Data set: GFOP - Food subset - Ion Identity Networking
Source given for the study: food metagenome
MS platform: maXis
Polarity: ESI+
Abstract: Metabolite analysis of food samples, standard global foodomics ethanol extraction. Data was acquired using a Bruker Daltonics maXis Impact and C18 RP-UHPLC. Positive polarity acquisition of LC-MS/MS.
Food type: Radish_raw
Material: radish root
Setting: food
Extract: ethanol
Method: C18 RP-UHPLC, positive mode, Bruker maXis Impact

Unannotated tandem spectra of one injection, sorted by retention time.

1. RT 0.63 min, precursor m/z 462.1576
153.0504:6 199.0555:4 242.1001:100 243.0467:61 243.1001:15 244.0507:7

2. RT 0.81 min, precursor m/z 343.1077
85.0304:15 87.0253:12 97.0292:9 98.0333:5 105.0340:18 127.0372:6 130.0317:83 131.0344:36 132.0287:31 132.0479:100 133.0506:9 145.0549:7 146.0563:6 146.0974:9 163.0778:13 178.0345:13 180.0320:11

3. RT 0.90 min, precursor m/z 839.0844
127.0389:3 130.0323:89 131.0350:4 132.0282:4 145.0487:4 178.0352:100 179.0366:7 180.0317:8 420.0450:26 421.0461:5 422.0424:5

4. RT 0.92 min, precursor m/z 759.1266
130.0318:100 131.0339:6 132.0278:4 145.0487:3 178.0355:91 179.0376:5 180.0311:6 340.0874:10 420.0429:3

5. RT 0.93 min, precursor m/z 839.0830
130.0323:78 131.0347:5 178.0354:100 179.0374:8 180.0307:7 340.0870:3 420.0467:25 421.0522:7 422.0444:4

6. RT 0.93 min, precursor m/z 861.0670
130.0315:11 178.0351:16 185.0424:9 362.0699:100 363.0741:13 364.0666:9

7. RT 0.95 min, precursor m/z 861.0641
130.0312:10 178.0339:17 185.0410:9 362.0699:100 363.0723:15 364.0686:10

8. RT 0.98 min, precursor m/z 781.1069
130.0312:35 131.0321:4 132.0258:4 178.0356:23 180.0295:7 185.0402:9 362.0704:100 363.0681:14 364.0638:7

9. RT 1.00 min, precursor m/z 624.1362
477.9890:4 540.0062:11 558.0164:3 622.0289:100

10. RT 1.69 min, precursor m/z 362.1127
85.0283:4 97.0304:4 98.9763:7 103.0539:16 110.9766:5 116.9865:4 128.9854:4 131.0496:100 132.0534:9 142.9989:4 146.9947:4 163.0748:27 164.0779:5 201.0087:11 202.0592:4 219.0172:25 222.0194:5 237.0272:41 238.0300:3 240.0289:7 255.0394:8 258.0375:4 318.0403:6

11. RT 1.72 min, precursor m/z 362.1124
85.0291:4 98.9752:8 103.0546:17 110.9743:5 116.9875:4 128.9844:5 131.0492:100 132.0508:10 146.9933:5 163.0750:25 170.9973:3 189.0040:3 201.0073:11 219.0173:29 222.0219:3 237.0281:35 238.0366:3 240.0291:4 255.0432:8 318.0414:4

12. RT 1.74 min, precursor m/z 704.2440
131.0491:7 163.0755:12 272.0740:6 362.1117:11 365.1207:100 366.1241:13 399.0962:8

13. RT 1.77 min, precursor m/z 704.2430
131.0487:7 163.0750:11 272.0733:5 362.1120:11 365.1208:100 366.1241:12 399.0966:7

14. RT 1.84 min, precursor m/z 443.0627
103.0532:7 131.0487:100 132.0524:13 162.9681:7 163.0728:24 164.0773:5 171.1518:7 174.9678:7 176.9821:14 186.9698:6 204.9799:7 216.9816:5 218.9760:7 227.1004:6 232.9791:15 234.9949:11 237.0292:7 237.9939:7 239.0002:6 244.9868:10 251.0043:8 259.0021:6 262.9883:6 273.9911:7 277.0148:11 289.0170:7 297.9931:6 364.0241:14 365.0246:8

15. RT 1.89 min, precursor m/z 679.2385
337.1045:100 338.1089:25 365.1261:19 366.1218:3 622.0330:9

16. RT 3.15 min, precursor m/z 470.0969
85.0292:5 119.0491:7 127.0373:5 139.0376:11 147.0433:85 148.0487:5 185.0425:14 219.0149:6 237.0265:10 243.0625:36 265.0508:6 271.0595:25 272.0667:6 293.0337:6 309.0073:7 311.0521:100 312.0555:10 319.0473:6 327.0168:20 328.0233:4 337.0557:5 345.0283:47 346.0282:6 363.0396:38 364.0352:7 381.0460:8 382.0467:5 387.0367:5

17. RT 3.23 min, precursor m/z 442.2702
112.1110:4 271.0604:8 335.1761:7 336.1645:6 349.1910:3 353.1854:13 406.2500:8 407.2350:11 424.2602:100 425.2624:31 426.2624:4 440.2621:3 442.2722:53

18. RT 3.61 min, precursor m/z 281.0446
70.0669:29 76.0219:4 86.0187:5 86.9910:8 88.0413:5 90.9676:29 101.0424:100 102.0447:5 105.0012:13 112.0221:7 113.0300:10 114.0373:21 117.9778:53 119.0458:6 119.9757:3 122.0269:16 132.0134:5 146.0083:9 146.9565:6 147.0441:30 160.0253:25 163.9819:18 216.0173:4

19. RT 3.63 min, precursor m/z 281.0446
61.0134:7 70.0655:15 76.0238:7 86.9898:6 90.9692:22 101.0426:100 104.9989:8 112.0214:8 113.0300:11 114.0392:15 117.9780:40 119.0482:5 122.0251:9 132.0079:6 143.9930:7 145.0011:7 146.0074:6 147.0437:30 160.0229:17 163.9838:16

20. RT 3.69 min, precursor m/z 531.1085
127.0381:7 131.0551:8 145.0276:11 163.0388:100 164.0439:21 201.0053:6 219.0153:8 271.0242:5 271.0601:53 279.0297:6 287.0585:10 307.0824:7 327.0194:6 337.1049:7 345.0301:20 350.1085:5 363.0364:31 364.0427:7 365.0378:5 381.0576:7 387.0372:8 407.0625:5 413.0678:5 489.0684:11 507.0880:6

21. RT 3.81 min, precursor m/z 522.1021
121.0272:5 147.0438:19 158.9968:4 163.0379:12 170.9970:5 177.0573:5 189.0905:5 201.0073:5 219.0159:7 219.1006:69 220.1038:10 237.0212:6 261.0269:3 271.0587:100 272.0639:19 273.0269:4 273.0685:4 279.0396:4 297.0256:3 345.0285:3 363.0410:15 387.0393:5

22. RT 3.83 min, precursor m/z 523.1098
119.0486:11 121.0276:6 147.0440:100 148.0466:12 201.0050:4 219.0193:8 219.0999:8 237.0284:6 255.0369:3 271.0600:23 279.0391:3 291.0860:4 318.0564:3 327.0149:5 345.0298:20 346.0299:5 363.0401:36 364.0411:8 365.0468:4 381.0477:7 387.0419:7 399.0453:3 399.0831:8 405.0503:5 471.0620:3 489.0692:9

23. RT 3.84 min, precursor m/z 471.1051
76.0215:6 99.0567:10 103.0578:78 104.0602:7 116.0194:12 119.0465:6 130.0502:39 142.0309:18 144.0129:17 145.0611:53 147.0456:25 148.0275:6 153.0636:34 162.0230:100 170.0268:12 179.0484:60 180.0498:9 181.0573:13 187.0518:13 196.0303:15 199.0700:86 200.0741:8 210.0827:7 220.0291:19 221.0067:12 233.0598:24 237.0561:25 245.0583:14 256.0901:6 257.0350:8 271.0594:65 272.0593:17 306.0945:6 323.0502:15 340.0718:7 394.0947:7

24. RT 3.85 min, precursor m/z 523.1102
119.0485:4 121.0275:6 147.0437:100 148.0478:10 219.0133:4 219.1016:3 237.0261:7 249.0744:3 271.0602:18 272.0620:6 297.0250:3 345.0300:16 363.0395:33 364.0398:7 381.0634:4 387.0371:4 399.0836:4 405.0521:5 471.0552:3 489.0678:8 509.0946:3

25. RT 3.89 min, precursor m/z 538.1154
117.0344:5 121.0268:5 145.0281:26 149.0556:3 177.0543:100 178.0575:11 213.1199:3 219.0169:4 237.0282:6 271.0594:11 289.0687:5 321.0973:3 327.0181:3 345.0274:18 363.0383:37 364.0413:7 381.0607:7 387.0417:7 405.0502:3 414.0933:4 489.0684:11 490.0726:4

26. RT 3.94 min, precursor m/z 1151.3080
271.0596:100 272.0639:15 519.1135:10 681.1666:29 682.1697:9 683.1741:3 741.2016:18 742.2070:7 1151.3093:27

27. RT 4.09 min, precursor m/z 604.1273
77.9844:5 121.0287:13 127.0393:7 136.0447:5 145.0287:11 147.0432:84 148.0460:12 163.0382:100 164.0438:10 177.0102:5 177.0551:21 257.0355:5 271.0595:84 272.0652:11 307.0785:6 325.0904:8 345.0287:13 346.0299:5 349.0485:4 363.0386:43 364.0409:7 365.0444:5 381.0541:11 387.0363:9 399.0474:9 401.0547:5 405.0514:11 480.1046:6 489.0712:14 490.0881:5 513.0737:4 525.0928:5

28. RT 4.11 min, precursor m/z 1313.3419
147.0431:6 271.0598:100 272.0624:14 681.1648:35 682.1699:12 683.1714:3 903.2361:16 904.2364:7 1313.3416:19

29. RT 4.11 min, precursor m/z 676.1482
121.0295:4 127.0399:4 145.0292:7 147.0428:41 148.0456:7 163.0391:9 177.0524:36 178.0577:7 201.0142:4 219.0183:4 237.0331:4 271.0594:100 272.0629:13 273.0683:4 283.0915:8 285.0559:6 289.0742:8 321.0486:4 331.0916:6 333.0561:4 365.1340:10 381.0687:9 519.1180:6

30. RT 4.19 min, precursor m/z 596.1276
121.0268:4 145.0271:14 146.0330:4 147.0438:51 148.0475:9 163.0407:22 177.0541:45 178.0578:7 271.0596:100 272.0636:17 273.0275:4 287.0600:7 345.0285:4 363.0389:13 399.0446:5 405.0495:4 489.0643:6 509.0921:4

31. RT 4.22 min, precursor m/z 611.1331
119.0492:5 121.0261:11 145.0271:11 146.0314:5 147.0434:99 148.0471:5 163.0380:13 177.0553:100 178.0595:13 219.0194:6 231.0622:4 237.0241:7 257.0378:4 271.0593:67 272.0630:18 343.0711:6 345.0306:9 363.0412:25 364.0435:9 365.0536:8 375.0425:5 381.0504:10 383.0717:7 387.0393:8 395.0605:6 405.0457:9 413.0734:5 417.0493:5 455.0773:5 471.0542:5 487.1090:20 489.0601:13 490.0754:4 509.0918:9 539.0933:7 557.0933:6

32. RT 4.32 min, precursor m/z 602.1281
145.0283:8 147.0437:14 163.0397:14 177.0544:29 178.0571:6 257.0322:4 271.0592:100 272.0629:22 273.0675:4 287.0421:3 395.0603:4 478.0959:6 520.1144:4

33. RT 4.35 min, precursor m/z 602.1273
147.0419:21 148.0500:5 163.0417:12 170.9981:5 177.0553:8 257.0403:5 271.0602:100 272.0625:17

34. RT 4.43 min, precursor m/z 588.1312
147.0433:100 148.0489:9 177.0522:12 213.0092:5 219.0172:6 257.0359:9 271.0590:47 281.0326:6 295.0547:5 311.0413:6 331.0429:4 349.0670:5 365.0458:6 464.1090:12 509.0914:5 527.1020:6 558.0168:10 559.0173:4 586.0532:6

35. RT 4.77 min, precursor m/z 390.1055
124.0863:4 144.0816:3 158.0817:5 169.0773:5 170.0840:4 171.0921:16 186.0355:3 203.0632:100 204.0476:15 204.0698:32 205.0762:19 219.0594:15 267.0249:3 390.1044:9

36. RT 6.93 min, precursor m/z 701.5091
85.1013:4 127.0168:5 183.0448:8 239.2380:5 263.2367:9 313.2773:11 337.2713:8 573.4910:47 574.4944:11 575.4211:5 575.5040:100 576.5064:41

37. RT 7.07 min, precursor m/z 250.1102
95.0868:6 105.0694:10 109.0987:5 118.9206:26 133.0671:9 136.9299:75 154.9417:89 158.9333:5 164.9626:14 172.9521:100 182.9723:26 190.9276:6 190.9629:86 192.9550:7 200.9816:47 208.9711:7 210.9726:7 218.9935:75 228.9810:8

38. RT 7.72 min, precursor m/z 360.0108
106.0882:4 340.3589:16 358.3687:100

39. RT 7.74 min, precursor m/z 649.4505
133.0861:2 337.1046:25 338.1051:6 649.4500:100

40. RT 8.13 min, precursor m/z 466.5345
95.0846:2 98.9843:3 127.0165:3 155.0110:8 183.0391:3 201.0516:2 339.2866:17 340.2928:4 466.5343:100
